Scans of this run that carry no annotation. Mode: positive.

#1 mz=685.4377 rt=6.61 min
685.438/100

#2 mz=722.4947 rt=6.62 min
439.195/6
495.262/35
496.265/11
497.268/2
551.326/43
552.330/14
553.334/3
607.391/35
608.395/14
609.397/3
663.456/22
664.459/9
685.438/100
686.442/19

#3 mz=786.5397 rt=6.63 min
122.059/100
123.062/12
124.050/41
125.053/3
439.197/2
495.262/13
496.264/3
551.324/17
552.327/7
607.390/16
608.398/8
663.456/12
664.459/7

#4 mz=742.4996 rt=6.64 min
80.004/100
81.007/12
83.016/23
307.099/4
383.139/4
439.195/12
440.206/7
495.260/81
496.266/25
497.269/9
551.326/83
552.329/25
553.341/8
607.393/95
608.393/57
609.401/8
661.481/12
663.458/64
664.461/26
665.464/13
685.440/28
686.443/12

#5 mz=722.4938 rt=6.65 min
439.196/7
440.199/2
495.261/41
496.264/12
497.269/2
551.326/50
552.330/19
553.333/3
607.391/43
608.394/18
609.398/4
663.455/25
664.459/10
665.460/2
685.437/100
686.441/21

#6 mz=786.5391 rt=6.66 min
122.059/100
123.062/12
124.050/55
125.053/4
127.087/2
439.198/2
495.262/16
496.265/6
551.327/24
552.330/7
607.389/24
608.394/10
609.399/3
663.455/14
664.461/7
665.465/2

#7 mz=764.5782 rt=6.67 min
100.070/8
102.086/100
103.090/9
439.193/3
495.261/19
496.264/6
551.326/22
552.329/12
553.334/3
607.393/21
608.397/9
663.457/18
664.454/6
685.445/7

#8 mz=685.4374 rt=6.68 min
685.437/100

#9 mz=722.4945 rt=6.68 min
439.195/8
440.198/2
495.261/40
496.266/13
497.267/2
551.326/45
552.328/16
553.333/3
607.390/40
608.393/13
609.398/3
663.454/21
664.461/9
665.462/2
685.437/100
686.441/22

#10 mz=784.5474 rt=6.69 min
118.085/3
122.059/100
123.062/8
124.050/33
495.260/10
496.266/3
551.326/15
552.328/6
607.391/15
608.396/5
663.455/8
664.452/3

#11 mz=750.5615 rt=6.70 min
86.052/15
88.068/100
89.069/5
132.032/4
137.022/4
139.038/3
205.061/3
251.087/3
267.092/4
306.125/3
309.153/6
311.131/3
319.176/4
327.172/3
335.129/3
341.137/4
377.215/3
379.159/3
399.197/3
439.200/5
495.267/15
496.260/4
551.326/19
552.323/10
607.390/21
608.395/5
663.336/3
663.455/12
747.464/3
747.516/4
748.343/3
748.592/4
750.555/7

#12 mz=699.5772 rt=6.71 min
699.577/100

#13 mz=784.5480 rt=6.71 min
118.084/4
122.059/100
123.062/10
124.050/31
495.260/9
551.325/10
552.335/4
607.391/11
608.393/4
663.459/8
664.457/2

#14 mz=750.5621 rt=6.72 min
86.053/14
88.068/100
90.047/4
123.005/6
137.022/4
181.053/4
193.056/4
197.054/4
209.055/5
221.053/4
237.084/11
267.100/4
278.167/5
283.097/5
323.128/6
329.149/8
341.152/4
377.158/4
385.178/6
393.227/4
449.202/4
486.380/4
495.257/19
496.261/10
498.397/4
551.325/31
552.327/6
607.389/16
608.392/11
609.392/5
663.465/12
664.466/8
665.489/4
747.581/4
748.613/4
748.679/4

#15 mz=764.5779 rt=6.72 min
100.033/3
100.071/5
102.086/100
103.090/9
104.065/5
123.003/6
133.050/3
177.058/2
181.056/6
193.059/3
197.052/2
211.065/3
223.070/2
237.089/2
251.107/4
281.122/2
283.071/2
283.101/3
311.130/2
329.141/5
337.149/3
363.104/2
385.204/3
439.198/3
443.212/2
455.245/3
495.264/11
496.268/3
551.324/16
552.328/7
553.333/3
607.397/10
608.391/6
663.465/5
761.549/3
761.623/5

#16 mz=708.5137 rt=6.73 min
95.040/8
123.003/16
197.053/16
251.105/7
255.102/12
295.134/7
325.119/8
335.171/14
337.147/9
345.142/8
349.146/8
365.180/7
366.158/7
367.124/7
369.180/19
377.223/8
379.197/17
409.191/8
439.195/14
495.257/66
496.264/23
551.273/7
551.326/77
552.329/36
607.392/100
608.395/33
663.453/37
664.458/35
687.474/40
688.489/18
705.385/24
705.464/9
705.512/22
706.385/10
706.469/6
706.525/7

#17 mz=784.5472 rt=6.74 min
118.084/4
122.059/100
123.003/2
123.062/12
124.050/31
495.262/8
496.268/2
551.327/12
552.332/4
607.393/9
608.393/3
663.451/9
664.458/3
699.573/2

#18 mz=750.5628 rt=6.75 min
88.068/100
89.075/6
123.004/4
124.050/4
132.025/4
137.023/6
169.053/5
193.057/7
211.070/7
237.088/6
253.090/5
255.097/6
271.100/6
295.099/6
295.135/7
355.163/4
362.195/5
369.167/4
369.196/4
381.177/6
399.196/4
409.195/5
427.263/4
439.188/4
441.209/5
453.195/5
467.219/5
495.259/19
496.267/7
551.328/16
607.393/14
608.387/10
663.457/12
747.385/6
747.564/6
748.603/9

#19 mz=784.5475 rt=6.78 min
122.059/100
123.061/12
124.050/24
125.054/2
495.263/6
551.319/7
552.329/3
607.387/9
608.395/2
663.459/4
664.464/2
699.577/3
781.441/2

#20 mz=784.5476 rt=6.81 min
118.084/5
122.059/100
123.061/10
124.050/29
125.055/2
209.060/3
439.199/2
495.262/9
496.264/4
551.325/10
552.331/3
607.394/13
608.397/3
663.452/10
664.453/5
781.429/3
782.436/2
782.644/2

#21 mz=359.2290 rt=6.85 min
95.045/4
123.005/10
209.051/4
289.153/8
303.110/5
357.138/7
357.249/9
359.228/100

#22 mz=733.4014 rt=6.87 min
68.996/1
122.057/1
123.008/1
163.040/1
181.054/2
209.058/2
211.072/1
219.064/1
237.085/1
253.083/1
293.159/1
299.045/2
312.129/1
327.127/1
329.136/1
351.168/1
367.114/1
367.163/1
368.120/1
369.117/3
369.176/1
397.175/1
551.332/1
557.296/7
558.293/4
559.283/2
605.267/1
607.283/1
645.347/27
646.347/14
647.346/5
648.343/3
649.342/1
730.577/1
731.535/1
733.400/100

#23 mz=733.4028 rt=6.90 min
72.030/3
83.045/2
97.022/3
123.044/3
137.024/5
151.043/3
163.049/3
165.051/3
207.074/5
211.066/3
223.070/9
237.086/6
253.085/2
279.104/3
295.138/4
311.129/3
325.184/3
327.125/4
351.163/4
369.110/3
369.179/3
398.181/3
399.186/2
419.308/3
427.224/3
459.227/2
551.320/6
557.292/8
558.299/6
607.385/4
645.350/23
646.350/14
647.342/7
663.461/3
730.482/3
733.404/100

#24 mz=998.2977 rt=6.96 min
91.014/3
149.011/3
167.025/11
223.041/17
224.042/4
225.019/8
239.073/7
281.036/3
284.994/15
285.991/5
297.067/7
299.045/41
300.046/8
301.041/5
303.006/5
341.006/3
355.058/100
356.059/32
357.057/20
358.059/5
359.017/42
360.017/11
361.015/10
371.091/47
372.092/14
373.080/13
374.073/5
415.028/7
429.082/32
430.083/17
431.079/9
445.113/15
446.115/6
447.108/4
503.101/5
504.104/3

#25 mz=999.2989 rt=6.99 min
91.014/5
149.012/3
167.025/8
223.041/20
225.020/9
239.075/4
284.993/20
285.991/4
297.064/10
299.046/48
300.046/16
301.042/7
303.006/3
341.007/5
355.057/100
356.060/37
357.055/19
358.057/3
359.017/36
360.017/22
361.017/11
371.091/48
372.093/20
373.076/14
374.076/6
375.070/4
415.030/7
417.026/3
429.083/39
430.080/10
431.082/10
445.110/15
446.114/6
447.115/5
448.115/4
503.098/6

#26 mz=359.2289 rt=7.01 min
87.975/5
121.063/4
209.054/4
268.281/4
316.917/4
357.245/5
359.230/100

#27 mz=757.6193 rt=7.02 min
94.022/2
123.004/1
133.048/1
137.022/1
137.067/1
138.033/1
153.022/1
169.058/1
175.114/1
193.056/1
195.072/1
197.054/1
207.071/1
237.089/1
253.080/1
255.095/1
267.100/2
269.116/1
293.125/1
297.074/1
302.176/1
311.131/1
325.153/1
371.158/1
397.169/1
399.184/1
439.219/1
551.329/1
643.523/1
657.363/1
754.597/1
755.388/1
755.499/1
755.565/1
755.625/2
757.620/100

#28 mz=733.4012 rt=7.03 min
163.047/2
193.060/1
195.072/2
197.054/2
209.053/2
219.070/1
223.070/1
237.085/2
251.101/1
255.100/1
271.096/2
303.129/1
313.146/1
319.100/1
357.149/2
367.115/2
368.126/2
369.115/2
370.111/2
377.179/2
425.274/1
427.230/1
495.267/2
551.328/3
552.334/2
605.279/1
606.277/2
607.390/3
645.345/18
646.348/7
647.349/6
648.350/2
730.388/1
731.448/2
731.650/2
733.403/100

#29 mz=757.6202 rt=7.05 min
94.021/1
123.003/1
209.053/1
237.088/1
323.132/1
399.192/1
755.606/1
755.651/1
757.619/100

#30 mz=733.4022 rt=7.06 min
68.995/3
123.004/3
163.044/2
197.055/5
209.055/2
219.109/2
223.064/2
255.105/2
259.147/2
265.085/2
271.091/2
283.096/2
329.144/2
343.160/2
353.137/2
355.155/3
367.162/2
368.116/2
369.112/3
370.118/2
377.173/2
411.195/2
419.192/2
421.247/2
495.261/4
551.321/4
552.328/3
607.390/2
645.346/21
646.353/14
647.348/4
648.351/2
731.280/2
731.354/2
731.587/2
733.403/100

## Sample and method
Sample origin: Pseudo-nitzschia multistriata
Instrument: impact HD
Material: culture supernatant (exometabolome)
Extract: methanol; C18 solid phase extraction
Project: Pseudo-nitzschia multistriata
MassIVE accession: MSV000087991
